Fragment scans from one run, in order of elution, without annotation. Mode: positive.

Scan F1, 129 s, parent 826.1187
(188.0697,459)|(189.0721,72)|(205.0965,220)|
(206.0984,33)|(622.0294,1000)|(623.0330,155)|
(624.0333,24)

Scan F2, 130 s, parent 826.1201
(188.0702,533)|(189.0742,54)|(205.0968,242)|
(206.0985,31)|(622.0296,1000)|(623.0316,163)

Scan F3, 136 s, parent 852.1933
(86.0969,32)|(112.0524,38)|(116.0663,72)|
(132.0983,84)|(152.0570,24)|(158.0775,23)|
(185.1608,77)|(203.1373,21)|(216.0932,23)|
(229.1542,115)|(230.1559,61)|(231.1692,1000)|
(232.1734,253)|(233.1665,27)|(241.0825,28)|
(259.0902,25)|(261.1464,34)|(280.0958,23)|
(331.1968,23)|(332.1789,24)|(362.1977,27)|
(393.2360,26)|(403.1860,22)|(428.1796,32)|
(461.2427,23)|(463.1048,23)|(464.2494,23)|
(598.2755,27)|(622.0309,621)|(623.0350,109)|
(624.0427,26)|(644.2117,24)|(744.1080,22)|
(850.3352,44)

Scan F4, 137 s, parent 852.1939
(86.0955,39)|(116.0693,42)|(133.1031,28)|
(152.0560,26)|(185.1689,43)|(229.1276,38)|
(229.1566,282)|(230.1557,32)|(231.1685,1000)|
(232.1774,90)|(233.1819,23)|(345.1912,23)|
(357.1758,21)|(458.2393,22)|(539.2252,21)|
(591.2609,24)|(621.9004,22)|(622.0276,442)|
(623.0317,86)

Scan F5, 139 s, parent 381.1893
(84.0464,22)|(84.0816,23)|(102.0550,46)|
(110.0731,66)|(120.0807,53)|(129.1022,32)|
(135.0659,27)|(136.0352,21)|(136.0614,316)|
(141.1050,24)|(148.0610,97)|(162.0768,494)|
(167.0837,20)|(173.1265,25)|(188.0557,404)|
(192.0511,426)|(206.0667,169)|(216.0524,25)|
(234.0603,252)|(252.0720,1000)

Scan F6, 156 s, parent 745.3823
(127.0829,44)|(129.1024,70)|(159.0734,31)|
(175.1186,75)|(200.1003,41)|(201.0863,51)|
(201.1210,28)|(202.0942,30)|(203.1000,31)|
(216.0984,28)|(217.0797,38)|(228.1339,37)|
(260.1595,47)|(272.1238,40)|(279.1295,45)|
(283.1365,30)|(286.1755,43)|(287.1188,37)|
(314.1480,32)|(327.1720,30)|(329.1458,38)|
(344.1240,33)|(357.1400,51)|(372.1763,32)|
(402.2310,31)|(414.1657,35)|(414.2234,35)|
(415.2334,40)|(472.2497,56)|(473.2430,38)|
(489.2770,28)|(511.2596,31)|(742.3676,79)|
(743.3212,28)|(743.3745,68)|(745.3813,1000)

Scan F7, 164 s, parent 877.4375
(152.0541,77)|(200.1375,60)|(215.1392,95)|
(229.1530,56)|(245.1138,116)|(256.1142,65)|
(257.1243,54)|(316.1132,56)|(330.1584,65)|
(331.1522,67)|(343.1953,81)|(352.1922,102)|
(366.1729,54)|(373.1576,54)|(402.2469,67)|
(428.2482,66)|(459.2242,88)|(465.2166,54)|
(487.1933,57)|(531.3086,83)|(559.2350,73)|
(619.3079,64)|(632.2839,74)|(635.3053,89)|
(636.2943,59)|(663.2973,212)|(663.3771,55)|
(664.3152,96)|(707.3444,91)|(731.3101,60)|
(859.3717,57)|(874.4421,54)|(874.4938,57)|
(875.3810,77)|(875.4276,135)|(877.4382,1000)

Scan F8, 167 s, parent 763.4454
(129.1017,519)|(156.0777,201)|(183.1495,119)|
(185.0926,341)|(186.1220,182)|(211.1454,91)|
(213.0869,1000)|(214.0892,159)|(230.1519,259)|
(231.0950,81)|(231.1563,83)|(242.1471,79)|
(243.1078,109)|(244.1282,87)|(249.1062,372)|
(259.0896,79)|(269.1608,225)|(298.1753,82)|
(299.1739,93)|(308.1641,88)|(326.1694,433)|
(327.1731,140)|(343.1931,133)|(377.2030,285)|
(454.2270,307)|(455.2302,102)|(465.2820,453)|
(466.2808,80)|(478.2514,138)|(495.2905,143)|
(607.2881,85)|(608.3776,152)|(760.3450,317)|
(760.8420,216)|(761.3568,161)|(763.4468,785)

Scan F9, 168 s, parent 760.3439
(86.0971,64)|(129.1012,165)|(185.0895,112)|
(205.0931,41)|(213.0845,245)|(228.1351,43)|
(230.1476,46)|(231.1008,51)|(244.1285,119)|
(249.1066,255)|(298.1741,53)|(326.1676,297)|
(341.1872,63)|(377.2009,105)|(378.2023,47)|
(403.1926,44)|(454.2333,139)|(455.2323,99)|
(456.2544,51)|(465.2900,44)|(478.2470,122)|
(495.2940,42)|(499.2873,41)|(555.2931,43)|
(568.2698,49)|(608.3703,47)|(613.3237,40)|
(652.3032,39)|(669.3185,41)|(687.3202,51)|
(751.8445,40)|(757.3483,92)|(757.4077,156)|
(758.3207,72)|(758.4088,249)|(760.3446,1000)

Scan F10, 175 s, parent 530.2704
(86.0949,153)|(127.0510,191)|(129.1017,285)|
(145.0609,206)|(147.0742,232)|(147.1128,167)|
(171.1113,176)|(173.0540,223)|(183.1471,137)|
(185.0916,156)|(186.1242,159)|(187.1095,241)|
(201.1212,615)|(213.1564,139)|(215.1364,164)|
(216.0966,252)|(217.0860,167)|(217.1175,369)|
(228.1328,137)|(229.1171,396)|(229.1534,530)|
(231.0947,170)|(243.1343,160)|(244.1270,149)|
(244.1635,707)|(286.1358,134)|(288.0815,1000)|
(300.1537,158)|(301.1152,133)|(316.1529,217)|
(355.1597,210)|(358.2080,201)|(373.1657,170)|
(401.1672,187)|(410.2363,131)|(459.2505,206)

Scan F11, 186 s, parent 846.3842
(185.0903,129)|(215.1422,98)|(228.1375,87)|
(229.1542,147)|(230.1122,123)|(243.1347,87)|
(244.0885,107)|(244.1311,157)|(245.0732,226)|
(256.1280,105)|(258.1071,95)|(286.1353,230)|
(287.1425,101)|(315.1315,134)|(329.1605,129)|
(331.1620,108)|(341.1855,82)|(344.1494,100)|
(357.1774,87)|(358.1653,110)|(428.2117,93)|
(442.1968,104)|(458.2169,97)|(460.2028,1000)|
(461.2056,143)|(500.2346,78)|(587.2350,89)|
(588.2473,87)|(602.3151,96)|(658.2637,282)|
(659.2721,144)|(771.3610,193)|(772.3549,98)|
(843.4454,102)|(844.4066,189)|(846.3951,384)

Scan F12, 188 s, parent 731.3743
(115.0867,94)|(136.0744,115)|(169.0963,105)|
(181.0960,79)|(185.0931,131)|(187.1096,116)|
(188.1104,84)|(197.1290,112)|(201.1224,168)|
(209.0932,122)|(215.1375,1000)|(216.1393,79)|
(217.1187,90)|(229.1119,88)|(229.1577,175)|
(230.1141,457)|(231.1218,115)|(242.1507,84)|
(243.1331,152)|(244.1301,169)|(274.1020,724)|
(275.1013,84)|(326.1714,131)|(344.1811,148)|
(369.1754,84)|(372.1762,116)|(387.1864,221)|
(398.2026,295)|(399.2091,116)|(403.1407,130)|
(416.2148,79)|(488.2401,83)|(498.2058,103)|
(502.2660,166)|(516.2308,197)|(517.2386,83)

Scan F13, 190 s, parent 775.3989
(240.1372,215)|(244.1278,368)|(259.0939,150)|
(300.1523,106)|(302.1368,102)|(316.1168,101)|
(330.1733,97)|(332.1543,100)|(342.1295,365)|
(343.1551,112)|(359.2294,119)|(360.1397,292)|
(361.1360,123)|(373.1801,113)|(377.1441,194)|
(399.2523,106)|(412.2174,328)|(413.1664,1000)|
(413.2141,126)|(414.1700,206)|(431.1753,683)|
(431.2457,166)|(432.1755,194)|(471.2534,115)|
(542.2504,115)|(560.3254,102)|(640.3600,97)|
(641.3162,115)|(659.3150,107)|(660.3241,112)|
(670.2946,105)|(758.3545,120)|(771.3977,105)|
(772.4094,182)|(773.4334,418)|(775.3892,657)

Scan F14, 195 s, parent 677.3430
(136.0763,287)|(155.0844,298)|(169.1323,369)|
(171.1107,376)|(183.1493,687)|(185.0911,289)|
(197.1259,1000)|(201.1243,657)|(203.1022,422)|
(205.0861,320)|(211.1435,629)|(215.1397,613)|
(217.0834,423)|(228.1324,379)|(229.1154,645)|
(231.0960,976)|(243.1306,482)|(244.1257,367)|
(247.1128,395)|(263.1399,321)|(270.1433,480)|
(279.1334,533)|(288.1528,607)|(293.1121,475)|
(298.1442,295)|(300.1583,336)|(302.1349,309)|
(310.2094,509)|(316.1508,281)|(330.1627,435)|
(362.1356,472)|(368.1454,381)|(374.2025,348)|
(503.2422,301)|(578.2791,474)|(677.3373,593)

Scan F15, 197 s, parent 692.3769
(169.0982,105)|(173.0878,118)|(185.1255,112)|
(201.1160,203)|(203.0971,156)|(227.1024,108)|
(228.1315,156)|(229.1547,140)|(240.1317,331)|
(241.0773,205)|(244.1318,202)|(245.1152,193)|
(259.0891,136)|(279.1283,136)|(316.1128,206)|
(342.1289,1000)|(343.1401,236)|(343.1962,113)|
(360.1400,423)|(372.1797,134)|(408.2217,102)|
(413.1659,999)|(414.1735,214)|(428.2504,102)|
(431.1752,367)|(432.1776,182)|(458.2281,124)|
(471.2401,126)|(476.2290,106)|(479.2564,120)|
(520.2374,247)|(521.2415,134)|(542.2502,109)|
(544.2828,122)|(689.3591,197)|(690.3483,463)

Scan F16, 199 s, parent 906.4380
(201.1232,220)|(204.0912,104)|(215.1395,115)|
(229.1580,135)|(272.1570,105)|(279.1335,114)|
(343.1631,107)|(373.2440,121)|(385.1302,106)|
(387.1805,140)|(401.2019,138)|(403.1548,139)|
(408.1709,108)|(413.1624,151)|(416.1794,590)|
(417.1719,108)|(426.1903,108)|(431.1955,112)|
(516.2245,172)|(527.2411,103)|(545.2570,311)|
(587.2863,120)|(631.2907,346)|(632.2971,152)|
(635.2874,185)|(638.2789,155)|(656.2899,392)|
(657.2913,174)|(674.2938,415)|(769.3735,184)|
(787.3862,304)|(788.3876,141)|(888.4294,135)|
(889.4318,127)|(904.4402,102)|(906.4440,1000)

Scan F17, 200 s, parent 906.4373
(187.1069,88)|(201.1219,84)|(215.1385,124)|
(233.1518,86)|(243.1316,83)|(244.1290,84)|
(251.1049,76)|(279.1298,127)|(385.1415,87)|
(387.1895,150)|(401.2054,97)|(416.1729,264)|
(431.1769,81)|(444.2104,121)|(502.2487,88)|
(509.2364,111)|(516.2213,90)|(517.2573,78)|
(527.2510,229)|(528.2510,115)|(545.2542,146)|
(587.2677,90)|(631.2849,99)|(635.2893,214)|
(638.2809,145)|(656.2900,259)|(657.2872,120)|
(674.2992,398)|(675.3047,99)|(759.3868,77)|
(769.3720,205)|(770.3728,90)|(787.3835,464)|
(788.3861,142)|(888.4228,151)|(906.4453,1000)

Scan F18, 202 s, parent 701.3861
(201.1228,125)|(213.1229,502)|(214.1227,104)|
(229.1548,164)|(240.1325,218)|(241.0806,180)|
(243.1354,137)|(244.1275,168)|(245.1154,185)|
(259.0936,98)|(272.1600,108)|(311.1730,148)|
(314.1358,106)|(314.1721,151)|(316.1121,135)|
(326.1704,104)|(329.1791,93)|(332.1423,149)|
(342.1271,695)|(343.1336,164)|(357.1793,102)|
(360.1371,414)|(411.2372,87)|(413.1680,1000)|
(414.1700,297)|(427.2657,97)|(429.2347,114)|
(431.1782,505)|(432.1822,88)|(443.2185,109)|
(457.2534,108)|(470.2600,95)|(479.2650,110)|
(645.2769,92)|(698.3765,365)|(699.3777,316)

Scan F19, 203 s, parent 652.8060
(120.0826,236)|(129.1033,1000)|(147.1131,203)|
(187.1076,396)|(201.1236,396)|(203.1022,197)|
(213.1180,172)|(215.1354,282)|(217.1152,232)|
(226.1174,547)|(227.0714,216)|(227.1275,210)|
(229.1166,257)|(242.1504,335)|(243.1368,255)|
(244.1280,730)|(245.1148,205)|(245.1374,244)|
(260.1634,190)|(261.0883,220)|(263.1342,196)|
(276.1576,295)|(277.1243,213)|(279.1341,209)|
(355.1623,277)|(361.1742,222)|(371.2091,217)|
(373.1627,235)|(389.2426,216)|(394.1687,181)|
(410.2042,173)|(469.2772,248)|(504.2113,247)|
(649.3322,490)|(650.3367,733)|(652.8047,621)

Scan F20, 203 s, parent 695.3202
(156.0779,187)|(157.0974,115)|(175.1077,282)|
(187.1133,115)|(201.1167,158)|(203.1050,513)|
(215.1399,301)|(217.0842,111)|(229.1516,238)|
(242.1104,389)|(244.1248,130)|(247.1219,123)|
(257.1221,344)|(260.1237,785)|(263.1382,327)|
(270.1763,125)|(345.2136,1000)|(355.1894,125)|
(371.2197,128)|(373.2070,989)|(374.2178,230)|
(413.2165,228)|(436.1913,186)|(444.2798,201)|
(454.2548,168)|(472.2726,533)|(492.2484,132)|
(585.2684,132)|(603.2970,156)|(672.2855,140)|
(692.3057,169)|(692.3596,204)|(692.4026,273)|
(693.3383,281)|(693.3855,217)|(695.3207,537)

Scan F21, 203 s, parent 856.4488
(201.1251,250)|(215.1393,179)|(226.1170,139)|
(229.1538,684)|(244.1273,239)|(247.1120,121)|
(272.1586,150)|(314.1396,135)|(330.1383,110)|
(332.2267,143)|(341.1811,110)|(356.1943,123)|
(372.1800,108)|(376.1600,115)|(385.2179,182)|
(415.1636,122)|(415.2300,278)|(416.1840,128)|
(422.2180,119)|(425.2154,223)|(443.2251,636)|
(444.2153,155)|(444.2440,125)|(468.2572,114)|
(482.2317,107)|(500.2388,201)|(517.2717,122)|
(527.3147,123)|(592.2773,155)|(600.3037,124)|
(610.2945,342)|(611.2971,321)|(612.2825,143)|
(628.3062,746)|(629.3041,292)|(856.4484,1000)

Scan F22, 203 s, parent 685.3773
(101.0720,213)|(129.0648,219)|(187.1064,229)|
(200.1011,613)|(217.1272,486)|(228.1357,448)|
(229.1532,263)|(230.1131,797)|(243.1118,249)|
(243.1337,212)|(244.1264,451)|(326.1677,297)|
(326.2038,260)|(328.1628,691)|(341.2138,279)|
(356.1942,316)|(425.1799,403)|(426.1762,271)|
(427.2241,290)|(442.2094,448)|(457.2664,297)|
(458.2581,309)|(471.2513,282)|(472.2484,487)|
(500.2712,916)|(510.2663,278)|(527.2986,260)|
(534.2804,231)|(538.2606,666)|(555.2891,945)|
(556.2856,457)|(651.3489,370)|(668.3660,741)|
(669.3822,264)|(682.3449,282)|(685.3806,1000)

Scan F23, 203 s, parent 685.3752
(129.0647,292)|(155.0807,213)|(200.1021,891)|
(215.1354,221)|(217.1297,637)|(218.1452,237)|
(228.1321,344)|(230.1129,770)|(243.1054,281)|
(244.1265,212)|(314.1445,370)|(326.1662,226)|
(328.1606,601)|(342.2339,264)|(344.1786,208)|
(356.1894,247)|(425.1775,677)|(427.2268,270)|
(442.2054,552)|(457.2720,204)|(458.2478,204)|
(471.2457,286)|(500.2694,763)|(510.2642,402)|
(521.2319,204)|(522.3036,239)|(527.2907,220)|
(538.2552,997)|(555.2834,1000)|(556.2862,326)|
(651.3401,350)|(668.3625,693)|(669.3660,237)|
(682.3479,275)|(683.3618,224)|(685.3752,770)

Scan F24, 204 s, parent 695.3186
(86.0952,128)|(130.0833,141)|(143.1172,222)|
(156.0750,125)|(171.1140,257)|(175.1066,216)|
(185.0930,190)|(201.1224,129)|(203.1007,398)|
(215.1402,157)|(229.1115,134)|(242.1153,626)|
(243.1125,133)|(244.1307,137)|(257.1236,309)|
(260.1224,816)|(263.1409,329)|(270.1817,230)|
(327.1971,161)|(331.1531,128)|(345.2132,947)|
(346.2182,284)|(373.2065,1000)|(374.2071,308)|
(413.2118,189)|(428.2080,130)|(444.2808,139)|
(454.2738,168)|(472.2752,520)|(585.2735,142)|
(672.2953,195)|(674.3618,134)|(692.3280,267)|
(693.3168,221)|(693.3553,140)|(695.3205,385)

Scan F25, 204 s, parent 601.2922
(155.0797,94)|(173.0838,98)|(187.1075,175)|
(187.1437,154)|(199.1084,95)|(201.1219,1000)|
(203.0968,113)|(207.1112,104)|(211.1411,95)|
(215.1363,461)|(227.0954,138)|(228.1306,121)|
(229.1169,434)|(230.1182,106)|(243.1326,198)|
(244.0924,112)|(244.1284,247)|(245.1114,386)|
(260.1570,107)|(272.1243,167)|(302.1338,269)|
(316.1523,133)|(330.1596,136)|(341.2162,98)|
(343.1966,104)|(356.2101,135)|(358.1635,104)|
(358.1974,191)|(372.1753,101)|(383.1888,110)|
(387.2181,218)|(442.2769,237)|(469.2274,104)|
(471.2379,97)|(486.2571,105)|(599.3348,185)

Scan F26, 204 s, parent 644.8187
(158.0933,88)|(169.0950,131)|(171.1129,71)|
(186.0881,196)|(186.1236,148)|(187.0717,99)|
(197.0901,233)|(201.1220,115)|(214.1176,1000)|
(215.1374,142)|(229.1188,118)|(229.1541,136)|
(232.1396,275)|(240.1305,72)|(244.0927,72)|
(244.1288,78)|(245.0770,72)|(272.1598,150)|
(285.1559,478)|(301.1139,118)|(316.1149,177)|
(344.1489,88)|(345.2213,91)|(355.1668,68)|
(383.1584,145)|(400.1824,213)|(415.1866,99)|
(416.2571,129)|(430.1575,207)|(501.2357,92)|
(511.2110,95)|(512.2008,106)|(529.2257,291)|
(602.3307,172)|(611.2681,68)|(628.2961,115)

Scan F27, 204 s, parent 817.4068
(204.0964,99)|(213.1289,94)|(215.1359,85)|
(229.1552,127)|(243.1377,79)|(245.1788,84)|
(270.1813,72)|(279.1308,82)|(285.1458,80)|
(303.0950,110)|(314.1786,148)|(316.1918,78)|
(329.1787,75)|(341.2267,79)|(342.2051,83)|
(343.2022,75)|(357.2155,75)|(360.2139,83)|
(399.2165,81)|(402.1720,72)|(474.2948,86)|
(490.2101,73)|(516.2971,159)|(544.2709,81)|
(571.3181,102)|(587.2776,116)|(589.2972,143)|
(610.3145,105)|(628.3270,196)|(629.3120,106)|
(798.3981,73)|(813.4129,89)|(814.3915,242)|
(814.4408,264)|(815.4283,299)|(817.4129,1000)

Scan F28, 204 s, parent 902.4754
(166.0829,118)|(185.0950,146)|(215.1410,186)|
(229.1533,174)|(230.1079,131)|(244.1299,235)|
(245.1180,197)|(279.1716,840)|(285.1577,133)|
(286.1745,207)|(304.1499,570)|(305.1463,199)|
(357.2046,178)|(375.1863,420)|(385.2085,125)|
(387.1711,118)|(415.2143,319)|(443.2149,120)|
(455.2114,136)|(468.2462,219)|(486.2615,472)|
(487.2597,164)|(488.2694,135)|(498.2433,149)|
(510.2865,154)|(528.2571,121)|(528.3002,550)|
(530.3114,117)|(571.3395,237)|(579.2803,138)|
(581.3253,225)|(599.3376,1000)|(600.3412,347)|
(660.3626,124)|(899.4627,142)|(902.4777,370)

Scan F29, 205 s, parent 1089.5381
(173.0925,53)|(204.0832,85)|(215.1410,49)|
(229.1550,108)|(248.1174,52)|(298.1336,47)|
(341.1843,115)|(371.2505,50)|(456.2789,49)|
(470.2604,62)|(501.2238,51)|(517.3086,47)|
(544.2667,56)|(599.2467,52)|(600.3188,49)|
(616.2406,103)|(617.2534,50)|(711.3240,168)|
(712.3026,106)|(729.3378,224)|(730.3488,100)|
(742.3710,59)|(745.4089,57)|(806.3013,48)|
(809.3513,50)|(824.4170,90)|(825.3937,109)|
(842.4117,309)|(843.4232,110)|(970.4565,100)|
(1071.5393,58)|(1072.4939,49)|(1073.5034,68)|
(1086.5330,49)|(1087.5414,63)|(1089.5314,1000)

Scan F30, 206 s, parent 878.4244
(136.0755,103)|(187.1095,79)|(212.1003,101)|
(213.0866,98)|(215.1342,65)|(219.1320,115)|
(228.1337,62)|(229.1533,138)|(244.1313,98)|
(278.1150,175)|(286.1405,75)|(314.1335,170)|
(316.1497,90)|(334.1776,133)|(335.1397,117)|
(336.1430,92)|(343.1588,60)|(400.1830,83)|
(403.1994,101)|(413.2006,209)|(428.1734,78)|
(428.2103,67)|(431.2119,946)|(432.2181,193)|
(433.2227,62)|(448.2222,378)|(449.2228,147)|
(490.1661,56)|(545.2620,219)|(546.2750,83)|
(649.2766,57)|(660.3022,99)|(745.3277,59)|
(761.3492,68)|(876.4628,59)|(878.4305,1000)

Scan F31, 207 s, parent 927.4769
(136.0712,88)|(212.1043,82)|(213.1210,119)|
(215.1397,117)|(229.1265,121)|(230.1220,81)|
(231.1562,87)|(243.1321,247)|(244.1291,102)|
(245.1305,105)|(288.1537,109)|(297.1903,87)|
(300.1498,106)|(302.1459,102)|(325.1828,239)|
(326.1887,126)|(341.1817,94)|(342.1994,104)|
(362.2050,95)|(427.1980,81)|(430.2146,81)|
(440.2150,217)|(454.2258,151)|(455.2585,84)|
(457.2204,108)|(458.2342,91)|(471.2527,1000)|
(472.2531,434)|(584.2671,102)|(585.2647,83)|
(586.2774,223)|(667.3216,100)|(668.3067,81)|
(781.4009,228)|(782.4248,108)|(927.4781,723)

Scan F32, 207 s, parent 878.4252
(136.0777,107)|(201.1233,171)|(204.0896,91)|
(205.1023,111)|(211.1414,121)|(215.1379,144)|
(217.0801,99)|(229.1465,113)|(244.0871,124)|
(244.1328,112)|(247.0767,93)|(248.1245,136)|
(278.1065,121)|(313.1508,102)|(314.1356,89)|
(343.2043,95)|(362.1404,100)|(391.1941,99)|
(403.2001,116)|(413.2024,136)|(431.2092,452)|
(432.2336,99)|(448.2218,325)|(449.2173,104)|
(458.2275,108)|(488.2353,95)|(501.2307,111)|
(513.2669,141)|(518.2665,105)|(545.2719,126)|
(660.3145,120)|(761.3654,102)|(762.3435,119)|
(875.4606,102)|(876.4424,90)|(878.4254,1000)

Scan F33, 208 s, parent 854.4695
(187.1116,100)|(200.1033,90)|(226.1160,73)|
(229.1539,114)|(243.1101,67)|(244.1255,93)|
(314.1440,103)|(328.1590,106)|(342.2053,79)|
(356.1899,118)|(425.1773,98)|(427.2240,93)|
(442.2014,106)|(446.2276,74)|(450.1967,78)|
(469.2793,70)|(470.2688,68)|(510.2635,99)|
(523.2899,107)|(527.2884,108)|(538.2592,320)|
(539.2660,106)|(540.3156,73)|(555.2866,698)|
(556.2924,131)|(557.2906,71)|(597.3344,69)|
(623.3494,138)|(640.3768,141)|(650.3685,72)|
(651.3519,347)|(652.3473,116)|(668.3710,1000)|
(669.3762,369)|(670.3719,127)|(854.4745,212)

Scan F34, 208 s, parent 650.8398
(86.0947,51)|(147.0745,73)|(147.1106,80)|
(157.1324,279)|(158.1343,50)|(185.1286,250)|
(187.1063,75)|(201.1208,63)|(228.1321,121)|
(229.1346,58)|(240.0954,114)|(244.1299,183)|
(246.1801,68)|(247.0729,93)|(258.1066,79)|
(263.1400,54)|(264.0993,299)|(272.1223,1000)|
(273.1266,143)|(279.1357,80)|(314.1686,98)|
(360.1517,55)|(375.2233,63)|(377.1833,235)|
(378.1855,53)|(385.2088,258)|(386.1678,66)|
(386.2102,55)|(429.2274,52)|(488.3114,64)|
(499.2485,77)|(500.2471,63)|(631.2733,71)|
(648.2989,73)|(649.2833,69)|(649.3287,91)

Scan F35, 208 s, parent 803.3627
(138.0541,91)|(214.1207,157)|(215.1341,209)|
(227.0995,91)|(229.1157,134)|(229.1520,206)|
(243.1311,96)|(244.1263,165)|(260.1616,105)|
(272.1591,108)|(272.1773,114)|(289.1504,102)|
(295.1290,106)|(356.1504,95)|(358.1586,142)|
(374.2356,106)|(384.1507,237)|(430.2028,101)|
(451.2357,102)|(455.2382,99)|(483.2273,94)|
(557.3168,99)|(558.2489,1000)|(559.2628,265)|
(560.2585,114)|(567.3110,106)|(575.2089,106)|
(599.3067,91)|(605.2803,94)|(613.3065,204)|
(684.3844,143)|(799.3933,134)|(799.4422,125)|
(800.3539,138)|(800.4303,219)|(801.4225,511)

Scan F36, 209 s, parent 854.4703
(187.1065,145)|(200.0981,75)|(215.1376,67)|
(228.1338,82)|(229.1126,62)|(229.1488,66)|
(242.1479,77)|(243.1345,64)|(244.1267,83)|
(314.1407,92)|(328.1618,111)|(341.2169,84)|
(425.1711,124)|(427.2257,114)|(442.2018,96)|
(467.2225,86)|(469.2705,70)|(510.2627,113)|
(521.2283,62)|(527.2935,109)|(538.2629,402)|
(540.3106,117)|(555.2869,688)|(556.2900,255)|
(557.3311,89)|(580.3108,83)|(623.3477,188)|
(640.3769,114)|(641.3627,72)|(651.2897,64)|
(651.3442,418)|(652.3497,135)|(668.3706,1000)|
(669.3726,349)|(670.3807,87)|(854.4735,231)

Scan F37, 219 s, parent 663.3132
(147.0759,122)|(159.0769,91)|(175.1163,230)|
(187.1076,100)|(202.0815,114)|(211.1367,136)|
(215.1398,186)|(229.1130,154)|(229.1549,165)|
(244.1319,160)|(257.1239,168)|(258.1148,147)|
(260.1612,91)|(263.1375,106)|(285.1171,194)|
(303.1276,343)|(330.2084,98)|(342.1411,98)|
(361.1816,198)|(368.1550,231)|(386.1623,428)|
(387.1683,123)|(403.2235,110)|(404.1761,132)|
(459.2299,108)|(499.1930,156)|(507.2244,114)|
(517.2078,203)|(535.2196,175)|(540.3494,122)|
(628.3413,1000)|(629.3466,444)|(660.3945,118)|
(661.3281,96)|(661.3922,143)|(663.3083,282)

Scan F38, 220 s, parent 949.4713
(173.0905,83)|(187.1110,104)|(201.1222,118)|
(204.0892,71)|(213.1600,88)|(215.1363,94)|
(228.1380,93)|(229.1551,94)|(263.1346,75)|
(342.1379,74)|(353.1920,83)|(358.1654,102)|
(391.1794,79)|(419.2025,86)|(446.2609,114)|
(459.2589,72)|(503.2793,129)|(521.2477,83)|
(575.2996,237)|(585.2740,142)|(586.2541,105)|
(587.2734,80)|(603.2889,317)|(604.2894,106)|
(660.3163,76)|(671.2881,85)|(672.2986,73)|
(802.4307,80)|(830.3848,139)|(830.4301,212)|
(831.4261,159)|(931.4482,74)|(945.4841,78)|
(946.4914,105)|(947.4964,86)|(949.4782,1000)

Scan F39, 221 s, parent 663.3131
(129.1030,162)|(136.0762,338)|(143.1198,217)|
(175.1175,223)|(187.1067,217)|(211.1462,244)|
(215.1358,246)|(229.1180,248)|(229.1554,197)|
(244.1302,231)|(279.1322,240)|(284.1974,239)|
(303.1282,178)|(304.1666,154)|(313.1892,152)|
(330.1977,223)|(334.1328,151)|(358.1590,157)|
(377.1820,147)|(386.1683,179)|(404.1876,158)|
(413.2103,153)|(415.2109,161)|(431.2224,155)|
(499.2036,246)|(517.2012,241)|(535.2147,270)|
(540.3002,148)|(540.3525,1000)|(541.3564,436)|
(628.3404,712)|(629.3397,324)|(660.3898,647)|
(661.3505,207)|(661.4009,318)|(663.3126,161)

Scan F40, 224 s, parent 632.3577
(86.0944,99)|(101.0685,77)|(129.1035,175)|
(147.0804,105)|(159.0923,119)|(161.0902,70)|
(173.0913,137)|(187.1081,122)|(197.1281,67)|
(200.1401,90)|(201.0827,132)|(201.1221,111)|
(202.0816,80)|(203.0987,67)|(211.1064,65)|
(211.1408,116)|(215.1382,65)|(227.1025,96)|
(228.1339,1000)|(229.1335,168)|(229.1531,258)|
(244.1289,119)|(244.1637,180)|(245.1123,162)|
(258.1039,99)|(263.1366,257)|(284.1202,83)|
(300.1548,89)|(334.1402,73)|(341.2137,210)|
(342.2126,86)|(357.2217,70)|(370.2045,106)|
(383.1889,64)|(462.2508,126)|(518.2595,108)

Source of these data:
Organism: Mus musculus
MS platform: maXis
Study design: Antibiotic-treated mice were gavaged with individual bile acids (glycocholic, taurocholic, tyrosocholic, or a phenylalanocholic/leucocholic/tyrosocholic mix) or vehicle. Tissues and blood from many body sites were profiled by LC-MS to map bile acid distribution.
Health: healthy
Method: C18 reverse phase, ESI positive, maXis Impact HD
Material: duodenum
Treatment: vehicle gavage
Background: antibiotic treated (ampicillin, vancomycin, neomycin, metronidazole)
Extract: methanol-water (7:3)
Study: Antibiotic Mice All Tissue
Repository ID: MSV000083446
